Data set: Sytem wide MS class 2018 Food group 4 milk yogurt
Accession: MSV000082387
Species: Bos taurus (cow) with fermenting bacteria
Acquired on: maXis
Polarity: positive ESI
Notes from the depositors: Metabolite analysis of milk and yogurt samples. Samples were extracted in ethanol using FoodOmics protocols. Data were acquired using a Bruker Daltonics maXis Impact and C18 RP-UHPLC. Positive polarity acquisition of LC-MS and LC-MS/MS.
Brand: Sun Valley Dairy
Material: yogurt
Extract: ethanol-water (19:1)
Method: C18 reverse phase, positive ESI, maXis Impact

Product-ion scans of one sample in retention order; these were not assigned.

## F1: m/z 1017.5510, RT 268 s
231.1189 ... 70, 323.1737 ... 81, 410.2070 ... 69, 640.3710 ... 999,
641.3739 ... 351, 787.4398 ... 178, 788.4412 ... 82, 886.4493 ... 71,
887.4485 ... 69, 1017.5508 ... 443

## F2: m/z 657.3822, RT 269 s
86.0976 ... 532, 183.1512 ... 632, 211.1463 ... 526, 231.1721 ... 999,
395.2097 ... 843, 395.7114 ... 498, 410.2148 ... 512, 419.2199 ... 860,
443.7372 ... 495, 500.2786 ... 488

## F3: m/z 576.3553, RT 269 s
86.0978 ... 185, 155.0827 ... 184, 183.1506 ... 267, 231.1722 ... 341,
342.2061 ... 330, 390.7335 ... 500, 391.2348 ... 262, 404.7307 ... 999,
405.2321 ... 561, 447.2755 ... 242

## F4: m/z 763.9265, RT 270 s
120.0817 ... 999, 216.0998 ... 321, 216.1357 ... 318, 226.1203 ... 327,
244.1311 ... 536, 245.1886 ... 385, 354.2164 ... 366, 530.2974 ... 389,
643.3818 ... 404, 681.9136 ... 351

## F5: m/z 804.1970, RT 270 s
120.0816 ... 999, 129.1035 ... 324, 226.1206 ... 188, 233.1304 ... 571,
245.1883 ... 290, 261.1261 ... 467, 354.2194 ... 209, 424.1906 ... 193,
545.3090 ... 195, 620.3812 ... 222

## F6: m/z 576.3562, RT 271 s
86.0977 ... 312, 155.0829 ... 288, 183.1511 ... 365, 231.1724 ... 394,
342.2066 ... 436, 390.7336 ... 591, 391.2351 ... 328, 404.7313 ... 999,
405.2325 ... 566, 410.2547 ... 276

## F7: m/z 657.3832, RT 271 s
86.0978 ... 477, 183.1509 ... 440, 211.1458 ... 411, 231.1722 ... 999,
395.2101 ... 752, 410.2152 ... 476, 419.2194 ... 866, 458.7395 ... 420,
500.2780 ... 513, 524.2902 ... 460

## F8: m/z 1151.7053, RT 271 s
410.2541 ... 11, 682.3976 ... 16, 1033.0555 ... 7, 1048.0708 ... 6,
1048.5695 ... 8, 1052.6472 ... 10, 1138.0907 ... 7, 1138.5967 ... 11,
1139.0817 ... 6, 1151.7040 ... 999

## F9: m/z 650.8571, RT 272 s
173.1303 ... 278, 183.1512 ... 126, 201.1250 ... 428, 213.0883 ... 137,
230.1158 ... 999, 231.1185 ... 127, 300.1943 ... 293, 337.2267 ... 355,
365.2224 ... 250, 594.3306 ... 153

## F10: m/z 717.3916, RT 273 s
86.0979 ... 254, 120.0820 ... 925, 129.1030 ... 339, 187.1095 ... 427,
233.1310 ... 999, 245.1888 ... 366, 261.1259 ... 724, 424.1905 ... 323,
623.3259 ... 255, 674.8393 ... 226

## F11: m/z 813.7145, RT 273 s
120.0817 ... 999, 173.1300 ... 370, 201.1259 ... 269, 226.1212 ... 352,
245.1884 ... 554, 354.2177 ... 368, 732.4379 ... 300, 732.9418 ... 292,
781.9727 ... 350, 782.4760 ... 289

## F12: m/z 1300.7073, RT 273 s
300.1946 ... 99, 337.2267 ... 130, 365.2227 ... 237, 594.3303 ... 999,
595.3331 ... 319, 609.3442 ... 120, 838.4523 ... 323, 839.4600 ... 144,
1071.5999 ... 140, 1300.7065 ... 778

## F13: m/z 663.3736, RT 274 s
86.0977 ... 297, 120.0820 ... 999, 129.1034 ... 454, 183.1510 ... 330,
233.1304 ... 249, 245.1883 ... 362, 281.1998 ... 223, 299.2103 ... 636,
593.8115 ... 480, 594.3138 ... 349

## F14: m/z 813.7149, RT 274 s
86.0977 ... 304, 120.0824 ... 999, 129.1032 ... 283, 173.1300 ... 463,
226.1208 ... 318, 245.1887 ... 554, 354.2167 ... 408, 732.4401 ... 319,
781.9727 ... 386, 782.4784 ... 301

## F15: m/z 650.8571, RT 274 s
110.0729 ... 144, 155.0821 ... 152, 173.1303 ... 324, 183.1520 ... 215,
201.1254 ... 521, 229.1563 ... 714, 230.1163 ... 999, 300.1935 ... 270,
337.2271 ... 294, 365.2197 ... 176

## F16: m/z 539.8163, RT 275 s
110.0723 ... 321, 159.0934 ... 114, 229.1569 ... 999, 230.1606 ... 133,
326.1752 ... 116, 336.1588 ... 141, 354.1726 ... 111, 443.2101 ... 135,
473.2184 ... 141, 491.2327 ... 128

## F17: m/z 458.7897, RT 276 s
70.0670 ... 206, 110.0724 ... 710, 200.1412 ... 146, 223.1574 ... 188,
229.1569 ... 690, 233.1417 ... 244, 251.1534 ... 224, 347.1871 ... 400,
365.1976 ... 999, 366.1995 ... 219

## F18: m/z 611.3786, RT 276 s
183.1507 ... 472, 231.1723 ... 396, 377.2283 ... 677, 377.7299 ... 329,
391.2250 ... 999, 391.7271 ... 575, 439.7532 ... 625, 440.2536 ... 344,
496.2948 ... 392, 537.3200 ... 392

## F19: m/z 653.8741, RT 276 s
110.0728 ... 245, 183.1512 ... 166, 229.1572 ... 999, 230.1609 ... 131,
336.1644 ... 101, 360.1752 ... 97, 451.1887 ... 135, 534.2637 ... 118,
564.2704 ... 117, 611.8477 ... 94

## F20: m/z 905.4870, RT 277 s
217.1360 ... 189, 227.1054 ... 372, 245.1312 ... 152, 326.1748 ... 371,
491.2555 ... 999, 492.2583 ... 294, 570.2991 ... 160, 735.3777 ... 599,
736.3820 ... 311, 905.4846 ... 313

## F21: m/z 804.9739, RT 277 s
159.0935 ... 999, 298.1216 ... 281, 315.1494 ... 536, 355.7032 ... 307,
412.2472 ... 344, 689.8898 ... 310, 690.3916 ... 260, 710.4011 ... 420,
739.4247 ... 301, 739.9272 ... 303

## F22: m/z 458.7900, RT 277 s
70.0674 ... 148, 110.0728 ... 811, 223.1577 ... 220, 229.1575 ... 896,
233.1431 ... 255, 251.1518 ... 214, 347.1867 ... 545, 348.1780 ... 161,
365.1976 ... 999, 366.2005 ... 218

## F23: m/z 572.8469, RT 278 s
110.0725 ... 312, 201.1254 ... 119, 223.1575 ... 97, 229.1213 ... 159,
229.1576 ... 999, 230.1597 ... 122, 251.1532 ... 166, 343.1659 ... 275,
365.1966 ... 104, 565.3166 ... 227

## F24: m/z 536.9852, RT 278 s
86.0983 ... 166, 101.0732 ... 162, 130.0664 ... 266, 132.0820 ... 186,
159.0937 ... 999, 187.0880 ... 165, 242.1566 ... 323, 298.1232 ... 173,
327.2159 ... 171, 414.2546 ... 228

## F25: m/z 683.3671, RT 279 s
86.0983 ... 241, 101.0727 ... 235, 120.0826 ... 999, 233.1670 ... 211,
245.1885 ... 405, 443.2181 ... 277, 478.7365 ... 226, 487.7418 ... 171,
547.2230 ... 176, 565.2363 ... 216

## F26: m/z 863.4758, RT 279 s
147.0780 ... 144, 201.1258 ... 96, 244.1323 ... 999, 245.1346 ... 153,
299.1388 ... 45, 300.1958 ... 139, 337.2276 ... 68, 365.2232 ... 78,
609.3483 ... 50, 655.3499 ... 61

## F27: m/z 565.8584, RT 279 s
183.1513 ... 303, 211.1470 ... 514, 216.1004 ... 326, 217.0852 ... 298,
223.1576 ... 193, 234.1221 ... 248, 251.1532 ... 999, 364.2391 ... 743,
376.2041 ... 218, 421.2908 ... 185

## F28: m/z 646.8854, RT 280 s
183.1514 ... 350, 211.1467 ... 342, 216.0997 ... 322, 217.1222 ... 450,
234.1265 ... 376, 251.1540 ... 999, 314.1766 ... 342, 364.2385 ... 479,
376.2044 ... 332, 574.3746 ... 366

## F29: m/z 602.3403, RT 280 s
86.0984 ... 227, 120.0825 ... 999, 245.1893 ... 252, 272.1392 ... 219,
293.1669 ... 252, 371.1952 ... 418, 371.6962 ... 198, 403.1819 ... 630,
406.7144 ... 291, 585.3258 ... 270

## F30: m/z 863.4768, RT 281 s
147.0784 ... 154, 201.1259 ... 101, 244.1325 ... 999, 245.1346 ... 151,
300.1959 ... 134, 337.2276 ... 74, 365.2241 ... 92, 609.3478 ... 48,
655.3500 ... 54, 776.4438 ... 48

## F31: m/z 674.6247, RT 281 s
110.0726 ... 533, 183.1529 ... 370, 211.1472 ... 298, 217.1210 ... 891,
251.1528 ... 262, 314.1756 ... 950, 347.1873 ... 301, 365.1983 ... 999,
366.2016 ... 232, 478.2844 ... 586

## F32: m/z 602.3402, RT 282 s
86.0982 ... 365, 120.0824 ... 857, 130.0510 ... 534, 147.0782 ... 999,
183.1517 ... 366, 211.1465 ... 376, 234.1268 ... 488, 260.1637 ... 498,
359.1768 ... 395, 403.1820 ... 480

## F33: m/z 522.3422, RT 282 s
130.0513 ... 543, 147.0783 ... 688, 166.0639 ... 229, 183.1514 ... 350,
211.1471 ... 447, 223.1588 ... 216, 234.1271 ... 213, 251.1538 ... 999,
364.2399 ... 738, 376.2039 ... 288

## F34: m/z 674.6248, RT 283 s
110.0729 ... 459, 183.1519 ... 252, 211.1434 ... 213, 217.1207 ... 759,
251.1532 ... 301, 314.1758 ... 753, 347.1878 ... 222, 365.1976 ... 999,
393.2474 ... 195, 478.2854 ... 403

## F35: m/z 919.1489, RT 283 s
219.1369 ... 598, 323.1775 ... 602, 392.1975 ... 999, 410.2084 ... 571,
491.2673 ... 409, 621.8069 ... 501, 622.3067 ... 355, 840.4960 ... 438,
884.4377 ... 525, 884.9402 ... 628

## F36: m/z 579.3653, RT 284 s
110.0733 ... 292, 130.0518 ... 432, 147.0786 ... 639, 183.1520 ... 194,
211.1470 ... 226, 260.1639 ... 227, 347.1883 ... 255, 365.1996 ... 999,
366.2020 ... 226, 478.2852 ... 517

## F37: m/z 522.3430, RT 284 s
130.0520 ... 508, 147.0789 ... 621, 166.0636 ... 252, 183.1526 ... 371,
211.1481 ... 421, 223.1601 ... 257, 234.1273 ... 260, 251.1541 ... 999,
364.2401 ... 798, 376.2059 ... 213

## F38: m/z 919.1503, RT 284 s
201.1267 ... 374, 219.1366 ... 691, 323.1746 ... 768, 392.2004 ... 999,
410.2082 ... 555, 491.2690 ... 443, 509.2781 ... 403, 621.8032 ... 475,
818.9205 ... 411, 884.9454 ... 431

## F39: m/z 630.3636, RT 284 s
70.0673 ... 104, 110.0728 ... 105, 187.1106 ... 405, 215.1060 ... 87,
229.1577 ... 999, 230.1616 ... 141, 244.0946 ... 85, 251.1563 ... 86,
458.1965 ... 89, 571.2800 ... 106

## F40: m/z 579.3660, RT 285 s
110.0732 ... 310, 130.0521 ... 480, 147.0790 ... 632, 183.1521 ... 191,
211.1478 ... 222, 260.1646 ... 226, 347.1889 ... 227, 365.2002 ... 999,
366.2025 ... 219, 478.2858 ... 483

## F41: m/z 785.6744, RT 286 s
110.0723 ... 203, 129.0675 ... 122, 171.0822 ... 156, 183.1514 ... 231,
189.0894 ... 310, 211.1475 ... 126, 217.0855 ... 315, 217.1228 ... 654,
314.1776 ... 999, 315.1789 ... 224

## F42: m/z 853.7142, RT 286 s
110.0737 ... 163, 120.0826 ... 128, 244.1334 ... 570, 245.1347 ... 101,
251.1528 ... 100, 314.1785 ... 107, 341.1878 ... 999, 342.1903 ... 215,
365.2007 ... 351, 478.2863 ... 231

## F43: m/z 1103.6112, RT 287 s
400.1582 ... 367, 441.3163 ... 349, 499.1928 ... 393, 529.2035 ... 614,
980.0571 ... 361, 980.5607 ... 388, 995.0654 ... 999, 995.5673 ... 980,
996.0671 ... 665, 996.5684 ... 360

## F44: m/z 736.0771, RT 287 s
86.0989 ... 577, 183.1524 ... 332, 211.1492 ... 359, 231.1751 ... 999,
342.1517 ... 330, 370.1476 ... 469, 400.1582 ... 462, 499.1920 ... 555,
511.1901 ... 332, 529.2047 ... 807

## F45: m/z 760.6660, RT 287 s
110.0743 ... 212, 183.1515 ... 178, 187.1117 ... 339, 211.1496 ... 217,
215.1075 ... 132, 217.1237 ... 480, 296.1690 ... 112, 314.1761 ... 999,
315.1821 ... 168, 363.1868 ... 104

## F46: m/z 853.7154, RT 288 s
110.0742 ... 167, 169.1371 ... 160, 197.1304 ... 139, 244.1337 ... 744,
245.1365 ... 196, 251.1527 ... 152, 341.1890 ... 999, 342.1936 ... 237,
365.2015 ... 387, 478.2874 ... 290

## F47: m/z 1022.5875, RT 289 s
441.3178 ... 400, 499.1945 ... 521, 529.2058 ... 677, 980.0637 ... 349,
980.5656 ... 394, 995.0695 ... 898, 995.5709 ... 999, 996.0721 ... 719,
1013.5828 ... 345, 1022.5871 ... 409

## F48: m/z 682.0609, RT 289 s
86.0990 ... 610, 231.1759 ... 999, 259.1140 ... 448, 280.1243 ... 576,
289.1255 ... 422, 342.1533 ... 474, 370.1483 ... 679, 400.1614 ... 631,
499.1943 ... 723, 529.2056 ... 791

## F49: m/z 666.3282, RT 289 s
131.0884 ... 699, 139.0424 ... 821, 143.0887 ... 555, 157.1050 ... 969,
159.1201 ... 566, 183.1209 ... 814, 201.1330 ... 542, 243.1433 ... 999,
467.2179 ... 665, 485.2284 ... 761

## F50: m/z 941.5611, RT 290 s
136.0791 ... 493, 181.1018 ... 298, 292.1366 ... 749, 421.1830 ... 586,
441.3189 ... 251, 730.3961 ... 196, 730.9713 ... 209, 731.4733 ... 160,
825.9755 ... 183, 941.5614 ... 999

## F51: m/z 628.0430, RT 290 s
86.0993 ... 217, 136.0790 ... 999, 169.1379 ... 284, 181.1016 ... 573,
183.1537 ... 162, 197.1335 ... 180, 231.1762 ... 285, 275.1093 ... 181,
292.1368 ... 707, 421.1832 ... 343

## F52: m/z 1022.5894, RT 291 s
370.1505 ... 397, 400.1620 ... 463, 441.3184 ... 536, 499.1959 ... 633,
529.2070 ... 833, 980.5654 ... 410, 995.0718 ... 971, 995.5732 ... 999,
996.0756 ... 709, 1022.5870 ... 417

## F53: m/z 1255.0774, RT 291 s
136.0785 ... 165, 292.1365 ... 309, 421.1834 ... 370, 441.3176 ... 162,
730.3986 ... 140, 882.5203 ... 145, 941.0579 ... 985, 941.5605 ... 999,
942.0622 ... 538, 942.5637 ... 280

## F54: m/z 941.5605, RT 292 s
136.0788 ... 675, 181.1016 ... 388, 211.1494 ... 201, 231.1759 ... 203,
292.1366 ... 999, 421.1830 ... 727, 441.3184 ... 311, 730.3955 ... 225,
730.9716 ... 216, 941.5604 ... 933

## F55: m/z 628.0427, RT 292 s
86.0993 ... 174, 136.0791 ... 999, 169.1377 ... 255, 181.1015 ... 469,
183.1540 ... 145, 197.1333 ... 199, 231.1764 ... 303, 275.1090 ... 135,
292.1365 ... 645, 421.1827 ... 324

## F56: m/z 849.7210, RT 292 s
110.0742 ... 102, 120.0843 ... 105, 147.0798 ... 102, 244.1353 ... 505,
245.1382 ... 93, 341.1906 ... 999, 342.1933 ... 190, 347.1912 ... 93,
365.2030 ... 408, 478.2889 ... 215

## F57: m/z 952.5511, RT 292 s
201.1279 ... 65, 217.1399 ... 76, 244.1371 ... 100, 245.1369 ... 55,
296.2020 ... 61, 341.1882 ... 239, 342.1923 ... 86, 365.2024 ... 81,
741.9638 ... 54, 952.5523 ... 999

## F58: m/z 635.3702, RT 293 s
86.0991 ... 131, 136.0789 ... 999, 169.1367 ... 176, 181.1011 ... 268,
197.1331 ... 107, 231.1751 ... 189, 258.1161 ... 108, 275.1079 ... 107,
292.1347 ... 458, 421.1797 ... 153

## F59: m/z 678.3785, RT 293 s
120.0840 ... 194, 166.0904 ... 186, 199.1129 ... 396, 227.1083 ... 999,
265.1609 ... 207, 326.1794 ... 284, 491.2641 ... 264, 593.3704 ... 187,
621.3661 ... 643, 622.3706 ... 300

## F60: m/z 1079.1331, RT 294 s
357.1899 ... 558, 367.1749 ... 530, 385.1858 ... 552, 441.3183 ... 629,
513.2488 ... 492, 612.2828 ... 567, 642.2938 ... 999, 1051.6152 ... 884,
1052.1158 ... 832, 1052.6173 ... 633
